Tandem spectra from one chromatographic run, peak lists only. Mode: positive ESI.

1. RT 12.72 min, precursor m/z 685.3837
126.056  313; 131.007  280; 143.086  792; 287.192  326; 365.317  381; 374.297  308; 393.309  1000; 496.265  427; 497.278  460; 552.328  372

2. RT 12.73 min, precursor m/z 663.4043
383.140  278; 403.294  260; 439.204  492; 495.263  1000; 496.268  386; 551.326  670; 552.329  189; 607.386  410; 645.516  160; 661.509  200

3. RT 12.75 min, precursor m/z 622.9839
331.954  195; 351.957  134; 393.970  329; 413.982  203; 415.971  224; 455.993  202; 475.991  178; 477.984  248; 540.004  1000; 558.016  284

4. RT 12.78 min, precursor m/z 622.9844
287.950  81; 331.952  179; 393.968  145; 413.972  174; 415.970  130; 455.991  106; 475.991  177; 477.992  234; 540.005  1000; 558.016  292

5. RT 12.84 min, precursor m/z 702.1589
167.057  211; 223.060  254; 225.040  161; 299.061  316; 300.060  242; 355.067  1000; 356.065  401; 359.028  511; 360.023  177; 429.087  246

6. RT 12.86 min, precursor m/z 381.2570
105.068  138; 112.076  190; 126.090  590; 180.100  187; 206.123  170; 234.111  318; 291.169  839; 336.228  1000; 379.219  244; 379.273  231

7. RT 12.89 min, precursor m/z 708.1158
223.064  622; 299.064  721; 301.061  683; 355.066  782; 356.069  803; 357.066  1000; 358.068  800; 359.028  425; 361.024  599; 363.019  394

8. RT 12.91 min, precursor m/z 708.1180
223.064  531; 225.057  677; 299.062  599; 301.056  801; 355.070  739; 356.069  853; 357.068  1000; 358.065  553; 359.024  632; 361.029  761

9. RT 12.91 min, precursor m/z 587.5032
119.087  240; 164.119  268; 182.094  223; 193.087  245; 279.172  227; 531.487  374; 542.491  238; 584.357  236; 585.279  234; 585.530  1000

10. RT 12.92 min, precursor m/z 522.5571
109.090  620; 141.070  682; 149.025  552; 193.083  1000; 223.096  505; 254.247  563; 270.313  490; 281.105  620; 282.282  594; 409.229  500

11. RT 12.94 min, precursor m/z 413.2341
97.105  61; 171.006  131; 189.014  427; 190.020  70; 223.091  51; 249.153  45; 301.141  1000; 302.148  176; 313.228  56; 319.152  65

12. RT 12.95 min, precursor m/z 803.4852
301.141  116; 302.139  28; 413.265  1000; 414.270  221; 415.271  34

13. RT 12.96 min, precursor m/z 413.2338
97.071  44; 115.074  39; 123.037  45; 164.051  39; 189.015  331; 229.059  33; 229.115  33; 301.139  1000; 302.143  150; 319.154  69

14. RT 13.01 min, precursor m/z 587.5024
123.042  534; 126.131  651; 152.147  492; 179.065  990; 274.086  524; 282.113  556; 287.170  513; 357.166  582; 368.254  529; 585.528  1000

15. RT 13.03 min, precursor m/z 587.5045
164.086  318; 166.025  321; 282.273  500; 317.089  334; 337.131  387; 403.241  324; 471.375  351; 500.434  334; 585.471  338; 585.533  1000

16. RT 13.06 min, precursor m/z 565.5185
149.100  118; 173.077  138; 281.297  264; 282.279  1000; 283.279  260; 299.303  246; 308.292  113; 310.308  745; 311.312  410; 327.341  153

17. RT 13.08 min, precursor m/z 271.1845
98.062  130; 140.108  219; 167.116  144; 168.103  507; 169.087  55; 169.109  71; 207.149  189; 224.128  43; 225.158  1000; 226.144  209

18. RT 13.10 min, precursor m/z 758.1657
167.054  166; 225.039  197; 239.092  301; 281.051  137; 299.061  1000; 300.064  132; 355.070  204; 359.026  404; 429.089  197; 503.105  184

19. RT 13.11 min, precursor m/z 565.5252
281.299  83; 282.277  699; 283.280  222; 284.287  107; 299.305  142; 309.322  141; 310.309  1000; 311.316  139; 327.332  251; 563.377  94

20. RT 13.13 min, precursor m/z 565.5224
132.987  80; 267.130  80; 281.288  144; 282.279  717; 283.282  199; 299.305  130; 309.319  152; 310.309  1000; 311.314  211; 327.336  105

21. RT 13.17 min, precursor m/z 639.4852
114.060  88; 131.081  1000; 157.062  96; 243.058  63; 251.235  119; 363.292  191; 381.309  802; 382.307  228; 383.323  70; 399.317  278

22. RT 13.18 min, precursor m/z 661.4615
153.064  64; 377.200  52; 382.339  44; 400.322  58; 403.294  1000; 404.295  403; 405.299  63; 495.267  47; 543.341  45; 607.391  63

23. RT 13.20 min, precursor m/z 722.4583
153.089  71; 203.128  97; 233.171  141; 403.289  56; 661.510  1000; 661.588  49; 662.515  386; 662.734  52; 663.520  140; 719.511  61

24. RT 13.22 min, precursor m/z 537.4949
123.043  32; 195.099  21; 254.248  81; 255.115  30; 281.294  250; 282.277  1000; 283.280  252; 299.302  168; 310.305  56; 311.315  24

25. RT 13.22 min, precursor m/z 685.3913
123.041  274; 131.086  271; 227.247  271; 273.107  279; 301.105  287; 355.072  312; 359.036  372; 381.311  1000; 382.312  510; 440.191  269

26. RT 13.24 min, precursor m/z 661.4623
403.292  1000; 404.296  271; 421.300  23; 439.203  23; 495.269  73; 551.325  26

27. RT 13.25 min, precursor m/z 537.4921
254.244  63; 271.273  31; 281.298  161; 282.246  40; 282.279  1000; 283.283  214; 299.302  108; 300.310  55; 310.311  59; 535.346  28

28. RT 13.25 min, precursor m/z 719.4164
123.040  28; 198.876  21; 235.133  24; 403.294  147; 404.306  38; 661.511  1000; 662.515  384; 663.521  103; 664.516  42

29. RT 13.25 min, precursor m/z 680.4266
227.200  211; 439.201  223; 495.264  894; 496.271  307; 551.325  1000; 552.332  295; 607.388  824; 608.399  214; 663.450  326; 664.458  158

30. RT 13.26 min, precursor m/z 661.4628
403.292  1000; 404.295  230; 405.303  40; 439.202  39; 495.266  127; 496.267  36; 551.325  58; 607.398  28

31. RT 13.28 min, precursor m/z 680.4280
227.201  205; 439.205  172; 495.265  779; 496.270  280; 551.327  1000; 552.333  268; 607.390  690; 608.394  250; 663.455  368; 664.454  246

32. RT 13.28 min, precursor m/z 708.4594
439.211  97; 495.264  653; 496.269  150; 551.332  628; 552.335  210; 607.387  1000; 608.394  401; 663.455  556; 664.460  368; 705.512  119

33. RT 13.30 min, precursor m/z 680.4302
227.200  80; 439.202  259; 495.264  974; 496.268  292; 551.327  1000; 552.331  313; 607.390  788; 608.394  317; 663.452  427; 664.457  200

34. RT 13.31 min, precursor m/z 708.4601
439.206  188; 495.264  971; 496.263  219; 551.326  957; 552.330  416; 607.391  1000; 608.396  225; 663.453  925; 664.454  426; 665.455  94

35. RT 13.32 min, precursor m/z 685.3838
227.200  379; 495.263  576; 496.267  1000; 497.270  808; 552.331  689; 553.336  987; 608.395  519; 609.397  765; 665.451  497

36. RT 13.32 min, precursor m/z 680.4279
439.203  271; 495.265  1000; 496.269  253; 551.327  862; 552.330  329; 553.337  57; 607.390  678; 608.394  337; 663.453  482; 664.457  196

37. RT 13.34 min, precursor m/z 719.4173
403.290  180; 404.294  27; 439.200  28; 495.265  70; 551.323  68; 607.393  33; 661.512  1000; 662.516  263; 663.462  34; 663.514  126

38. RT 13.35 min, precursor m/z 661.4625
383.141  45; 403.291  1000; 404.293  213; 405.295  50; 439.202  229; 495.264  568; 496.268  109; 551.326  327; 552.337  62; 607.389  126

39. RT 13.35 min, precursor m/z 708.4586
439.199  150; 495.266  778; 496.269  276; 551.325  1000; 552.329  364; 607.391  955; 608.395  452; 609.397  102; 663.452  762; 664.460  371

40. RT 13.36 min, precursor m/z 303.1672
167.105  875; 169.107  1000; 190.073  721; 249.106  1000

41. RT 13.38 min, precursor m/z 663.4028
403.293  470; 404.293  160; 439.202  130; 495.264  479; 496.266  107; 551.327  229; 552.333  116; 607.390  165; 608.396  59; 661.511  1000

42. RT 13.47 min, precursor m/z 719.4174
113.062  65; 203.127  71; 303.191  69; 403.295  109; 404.286  81; 551.324  80; 661.509  1000; 662.517  245; 663.513  84; 717.473  91

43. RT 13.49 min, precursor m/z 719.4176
161.080  61; 183.099  67; 388.381  59; 403.296  89; 432.299  61; 607.384  66; 661.512  1000; 662.512  378; 663.527  84; 716.425  69

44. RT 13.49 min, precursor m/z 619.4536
266.176  671; 376.320  351; 413.976  265; 455.992  473; 475.998  267; 540.004  835; 558.019  518; 559.518  1000; 616.577  890; 617.586  396

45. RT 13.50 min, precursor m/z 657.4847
131.080  825; 149.104  124; 270.231  129; 289.090  131; 313.271  132; 381.310  331; 382.306  211; 403.290  1000; 417.222  131; 458.255  125

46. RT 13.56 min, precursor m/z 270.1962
98.059  164; 126.089  112; 140.107  217; 167.117  188; 168.102  400; 169.086  60; 207.149  317; 225.160  1000; 226.143  223; 226.161  206

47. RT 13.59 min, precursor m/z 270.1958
98.062  84; 126.091  71; 140.104  187; 167.118  210; 168.102  362; 169.101  68; 207.153  160; 224.125  59; 225.159  1000; 226.144  309

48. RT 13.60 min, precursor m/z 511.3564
111.114  404; 193.083  460; 194.058  488; 205.186  549; 271.278  474; 289.148  479; 294.208  408; 466.413  465; 508.544  1000; 509.559  474

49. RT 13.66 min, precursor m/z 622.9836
139.034  94; 196.073  94; 225.244  88; 365.316  132; 366.323  150; 383.319  123; 539.995  215; 541.004  124; 619.486  198; 620.518  1000

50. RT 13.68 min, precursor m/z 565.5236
281.288  84; 282.279  1000; 283.275  125; 299.303  154; 310.309  896; 311.313  559; 323.139  88; 327.336  277; 360.319  90; 477.225  81

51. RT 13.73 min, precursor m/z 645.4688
123.044  175; 131.084  245; 191.033  174; 233.226  164; 387.296  1000; 388.296  388; 587.541  604; 588.551  666; 643.521  170; 643.549  189

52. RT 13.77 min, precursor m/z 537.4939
132.988  64; 161.100  65; 178.138  59; 281.303  181; 282.277  1000; 284.297  97; 299.313  187; 317.133  66; 350.998  54; 504.391  71

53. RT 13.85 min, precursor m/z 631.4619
224.057  181; 261.131  164; 285.004  180; 299.071  190; 305.138  145; 356.071  363; 387.306  243; 389.280  215; 585.525  132; 629.525  1000

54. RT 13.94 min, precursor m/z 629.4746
115.083  310; 124.089  251; 177.010  273; 197.084  292; 355.267  277; 357.062  251; 359.028  248; 373.286  310; 387.299  1000; 389.279  380

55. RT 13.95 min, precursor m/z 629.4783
223.062  223; 242.106  165; 299.058  192; 355.070  402; 387.294  1000; 388.296  254; 389.275  315; 403.295  186; 511.161  173; 571.509  177

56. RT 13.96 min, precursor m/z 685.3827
126.051  161; 179.062  164; 249.105  214; 277.146  169; 315.184  149; 359.019  330; 363.064  209; 489.241  163; 629.523  1000; 630.523  227

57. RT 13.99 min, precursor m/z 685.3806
109.075  142; 206.899  184; 355.073  145; 387.295  154; 424.279  175; 459.208  132; 629.524  1000; 630.527  154; 631.497  196; 682.265  131

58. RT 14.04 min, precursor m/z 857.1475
299.060  64; 301.066  82; 302.059  82; 355.070  89; 357.065  85; 358.072  54; 359.072  75; 372.110  55; 374.099  54; 855.206  1000

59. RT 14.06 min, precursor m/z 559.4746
101.070  591; 131.011  380; 158.964  896; 173.082  376; 196.859  781; 251.030  634; 251.085  376; 303.192  391; 319.181  552; 424.280  1000

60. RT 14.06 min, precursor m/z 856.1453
267.000  457; 281.049  506; 301.058  589; 303.076  469; 355.068  903; 356.071  675; 357.071  829; 361.028  572; 371.096  1000; 431.093  872

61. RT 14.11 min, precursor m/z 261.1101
123.044  509; 135.071  474; 159.091  614; 162.102  409; 164.092  597; 174.106  474; 204.156  415; 220.111  1000; 220.147  468; 259.113  398

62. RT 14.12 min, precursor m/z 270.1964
98.058  124; 112.075  212; 140.105  183; 167.121  433; 168.101  490; 169.087  177; 207.146  120; 225.159  1000; 226.139  167; 230.141  326

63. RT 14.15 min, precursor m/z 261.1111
110.067  658; 137.106  942; 139.089  800; 163.101  683; 177.112  808; 189.108  717; 201.137  1000; 202.067  758; 203.035  575; 243.184  808

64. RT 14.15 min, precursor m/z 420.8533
158.962  666; 216.922  1000; 217.113  86; 217.924  83; 218.922  98; 226.952  514; 251.115  128; 265.136  94; 303.193  112; 419.275  145

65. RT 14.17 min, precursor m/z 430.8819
158.963  1000; 210.081  71; 211.088  70; 226.950  514; 245.112  71; 280.263  91; 319.054  66; 363.196  68; 428.243  70; 429.324  178

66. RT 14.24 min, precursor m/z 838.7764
158.963  171; 226.951  1000; 228.952  25; 294.938  100; 362.926  460; 403.276  38; 430.912  295; 436.856  23; 498.901  76; 566.893  44

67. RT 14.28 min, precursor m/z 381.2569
126.091  209; 178.086  81; 180.101  149; 225.160  170; 234.112  339; 263.136  99; 279.169  161; 291.169  932; 336.228  1000; 337.230  202

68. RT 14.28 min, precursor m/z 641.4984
114.055  192; 115.087  73; 131.081  1000; 132.086  70; 367.293  396; 368.299  85; 381.311  448; 382.316  122; 385.305  96; 399.319  305

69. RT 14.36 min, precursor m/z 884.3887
111.043  714; 129.055  265; 199.097  1000; 213.112  590; 217.106  400; 273.133  352; 287.150  582; 301.164  552; 734.364  329; 789.405  271

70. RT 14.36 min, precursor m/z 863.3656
111.044  797; 129.056  589; 185.082  586; 199.095  784; 213.110  396; 217.109  759; 231.121  489; 273.133  1000; 287.144  461; 301.164  516

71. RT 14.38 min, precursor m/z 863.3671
111.043  582; 129.055  510; 185.080  362; 199.095  892; 213.114  395; 217.105  1000; 273.134  422; 287.152  286; 720.358  466; 727.374  330

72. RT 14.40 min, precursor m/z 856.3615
111.043  405; 129.056  336; 185.080  433; 199.096  808; 217.106  1000; 273.135  448; 287.149  272; 301.156  281; 720.854  282; 771.410  302

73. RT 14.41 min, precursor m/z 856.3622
111.045  817; 129.054  389; 199.099  569; 213.117  430; 217.105  1000; 273.135  489; 287.151  323; 288.147  258; 301.164  573; 720.362  371

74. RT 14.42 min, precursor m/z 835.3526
111.044  492; 199.095  413; 217.108  1000; 273.131  863; 287.149  483; 611.318  462; 727.872  457; 789.389  675; 791.408  497; 832.408  471

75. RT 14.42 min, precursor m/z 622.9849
331.951  152; 393.971  218; 413.975  166; 415.967  164; 455.985  170; 475.994  265; 477.988  514; 540.005  1000; 541.008  144; 558.016  415

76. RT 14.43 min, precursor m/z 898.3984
111.044  556; 199.095  403; 213.111  1000; 217.104  444; 231.122  473; 287.147  381; 301.165  669; 315.179  550; 789.401  324; 876.393  281

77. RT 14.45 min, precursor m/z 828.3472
129.054  416; 217.108  1000; 255.083  452; 273.132  535; 301.165  512; 476.229  435; 692.344  437; 692.848  476; 720.353  431; 784.875  448

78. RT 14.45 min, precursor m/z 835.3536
111.042  740; 185.084  278; 199.096  483; 217.105  1000; 273.134  527; 301.165  270; 373.355  255; 611.318  273; 727.867  465; 808.408  267

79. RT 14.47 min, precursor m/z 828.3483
111.044  1000; 145.049  356; 217.105  970; 287.138  291; 611.829  391; 719.344  291; 720.862  335; 727.875  305; 732.211  301; 784.389  312

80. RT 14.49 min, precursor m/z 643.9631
114.057  275; 131.081  1000; 149.091  138; 367.296  650; 368.295  182; 381.307  256; 385.305  221; 386.305  152; 400.320  130; 517.943  112

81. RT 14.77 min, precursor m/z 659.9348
114.054  267; 131.081  1000; 132.065  166; 157.068  148; 233.221  115; 318.285  142; 381.309  862; 399.325  187; 400.325  131; 657.547  253

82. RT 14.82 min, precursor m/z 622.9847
331.953  117; 393.969  231; 413.975  106; 415.972  143; 455.986  238; 475.993  265; 477.989  452; 540.005  1000; 541.006  131; 558.016  331

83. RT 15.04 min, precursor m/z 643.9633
131.084  1000; 149.096  251; 188.009  249; 319.815  251; 351.698  261; 446.661  284; 476.909  259; 602.023  480; 622.805  244; 642.008  274

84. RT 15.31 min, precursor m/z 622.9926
331.950  126; 393.969  235; 413.974  159; 415.970  117; 455.986  159; 475.990  237; 477.988  362; 540.005  1000; 541.005  91; 558.016  307

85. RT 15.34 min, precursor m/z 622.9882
351.957  121; 393.969  256; 413.973  179; 415.970  127; 455.983  179; 475.992  253; 477.988  380; 540.003  1000; 541.004  114; 558.013  346

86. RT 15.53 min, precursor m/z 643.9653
131.070  324; 132.073  463; 320.012  371; 417.908  347; 423.958  317; 472.012  320; 528.654  351; 538.659  401; 581.773  324; 602.022  1000

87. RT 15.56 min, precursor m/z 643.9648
336.960  513; 486.794  497; 540.032  513; 563.141  492; 581.993  437; 584.670  462; 586.948  472; 602.014  1000; 603.027  718; 622.025  684

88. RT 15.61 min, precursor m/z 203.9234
105.065  246; 149.906  319; 162.051  250; 167.917  1000; 168.918  665; 168.942  246; 183.931  310; 184.951  296; 185.924  470; 186.045  268

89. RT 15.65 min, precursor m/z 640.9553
248.983  417; 406.220  387; 410.996  465; 493.936  356; 518.004  644; 562.024  548; 602.016  1000; 603.028  669; 613.693  348; 637.976  496

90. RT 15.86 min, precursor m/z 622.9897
331.953  133; 393.970  254; 413.974  152; 415.971  148; 455.985  223; 475.993  224; 477.990  397; 540.005  1000; 541.010  130; 558.016  314

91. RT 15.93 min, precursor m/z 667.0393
413.972  28; 477.984  46; 540.008  114; 558.027  20; 622.028  1000; 623.033  125; 624.037  52

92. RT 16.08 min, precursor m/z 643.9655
147.056  408; 212.968  502; 315.052  451; 353.984  502; 427.864  606; 456.960  399; 480.787  484; 536.369  394; 563.277  399; 602.039  1000

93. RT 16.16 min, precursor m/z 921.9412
203.076  677; 250.906  509; 287.935  497; 550.348  587; 563.179  653; 588.829  575; 622.027  1000; 632.691  521; 845.523  647; 885.478  862

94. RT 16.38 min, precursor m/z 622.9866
331.953  128; 393.970  184; 413.977  125; 415.975  112; 455.989  165; 475.993  216; 477.989  339; 540.006  1000; 541.008  112; 558.017  277

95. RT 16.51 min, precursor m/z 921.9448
305.245  326; 602.026  342; 604.685  217; 622.028  1000; 623.037  419; 684.680  281; 790.015  227; 856.937  281; 862.630  224; 886.662  227

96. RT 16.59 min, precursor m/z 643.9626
302.823  284; 361.838  321; 373.228  300; 439.756  296; 472.803  379; 476.718  296; 484.800  370; 541.993  300; 586.734  284; 602.024  1000

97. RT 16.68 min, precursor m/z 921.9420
199.098  229; 255.020  255; 273.055  326; 622.018  1000; 643.996  270; 684.623  246; 774.102  211; 793.636  226; 845.546  235; 847.516  246

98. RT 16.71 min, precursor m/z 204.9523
125.965  368; 133.905  368; 149.932  314; 150.902  387; 151.894  264; 167.917  534; 177.911  739; 184.959  295; 185.927  1000; 187.928  494

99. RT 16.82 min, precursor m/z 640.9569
365.153  279; 400.139  298; 448.040  333; 454.451  395; 516.766  349; 517.992  353; 527.891  298; 602.024  1000; 605.717  287; 619.963  434

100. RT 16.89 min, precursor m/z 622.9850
331.953  137; 393.970  240; 413.977  152; 415.972  171; 455.987  216; 475.993  240; 477.988  424; 540.006  1000; 541.008  100; 558.017  396

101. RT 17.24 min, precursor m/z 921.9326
235.840  730; 283.911  700; 300.005  720; 301.844  680; 343.004  690; 625.849  1000; 644.014  920; 691.535  750; 694.631  750; 828.696  770

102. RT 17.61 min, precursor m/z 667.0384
393.971  28; 433.974  24; 455.983  59; 476.029  23; 477.988  30; 540.010  131; 558.027  37; 622.029  1000; 623.031  169; 624.023  33

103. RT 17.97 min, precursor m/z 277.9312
224.912  141; 226.912  221; 240.961  108; 242.967  140; 244.920  527; 258.977  155; 260.970  266; 262.933  1000; 263.934  135; 264.935  152

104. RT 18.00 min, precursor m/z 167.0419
115.002  214; 120.081  72; 133.013  415; 134.013  86; 135.011  111; 136.991  54; 149.047  52; 151.024  1000; 152.024  223; 153.021  147

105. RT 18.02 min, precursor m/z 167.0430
133.013  446; 133.099  133; 134.016  120; 149.044  168; 151.024  1000; 152.023  594; 152.060  131; 153.003  246; 153.026  131

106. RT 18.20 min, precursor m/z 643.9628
131.084  1000; 132.065  444; 256.930  476; 267.018  377; 316.121  377; 367.302  365; 368.291  373; 408.098  421; 543.447  429; 641.556  425

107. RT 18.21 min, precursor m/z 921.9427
270.130  586; 330.062  500; 331.172  592; 412.137  506; 419.150  488; 515.805  488; 592.259  488; 622.026  1000; 644.009  891; 782.271  592

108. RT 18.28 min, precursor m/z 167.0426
115.001  380; 116.003  330; 123.991  330; 133.014  924; 134.013  250; 149.043  337; 151.023  1000; 153.036  315

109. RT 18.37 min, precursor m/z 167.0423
110.068  247; 130.065  203; 133.017  323; 149.046  201; 151.024  1000; 152.023  619

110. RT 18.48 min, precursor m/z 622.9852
331.952  102; 393.969  267; 413.976  129; 415.972  140; 455.986  203; 475.992  249; 477.987  402; 540.005  1000; 541.009  137; 558.016  364

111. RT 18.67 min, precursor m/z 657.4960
114.056  129; 131.081  725; 157.057  65; 251.238  54; 318.280  55; 363.297  128; 381.310  1000; 382.315  108; 399.322  292; 400.328  74

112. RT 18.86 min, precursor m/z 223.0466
124.077  358; 169.033  333; 171.009  350; 190.996  725; 191.018  483; 197.001  367; 208.036  296; 209.012  1000

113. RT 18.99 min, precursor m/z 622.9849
331.955  178; 393.971  247; 413.974  202; 415.969  155; 455.986  228; 475.990  192; 477.988  478; 540.006  1000; 541.010  135; 558.014  383

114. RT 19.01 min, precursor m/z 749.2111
217.123  409; 251.082  529; 324.048  641; 353.256  417; 419.195  442; 455.232  409; 506.369  422; 553.906  537; 658.249  401; 659.266  1000

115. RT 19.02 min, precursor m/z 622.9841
331.952  111; 393.969  236; 413.976  127; 415.972  137; 455.986  143; 475.995  179; 477.988  378; 540.006  1000; 541.013  92; 558.014  321

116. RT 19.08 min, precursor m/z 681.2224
287.150  209; 421.304  235; 545.285  295; 551.485  182; 589.265  308; 591.277  1000; 592.284  424; 635.267  220; 679.474  206; 679.520  299

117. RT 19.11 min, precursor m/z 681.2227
154.062  548; 246.160  552; 403.289  565; 421.301  1000; 496.269  774; 589.265  500; 591.293  639; 592.276  600; 635.260  657; 679.508  578

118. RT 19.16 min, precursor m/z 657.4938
114.054  394; 131.082  1000; 132.083  93; 363.299  94; 381.309  771; 382.310  454; 397.340  97; 399.320  512; 655.243  166; 655.558  93

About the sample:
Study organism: Colostethus panamansis
MS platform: maXis
Medium: R2A broth
Extract: ethyl acetate
Setting: dorsal skin
Title: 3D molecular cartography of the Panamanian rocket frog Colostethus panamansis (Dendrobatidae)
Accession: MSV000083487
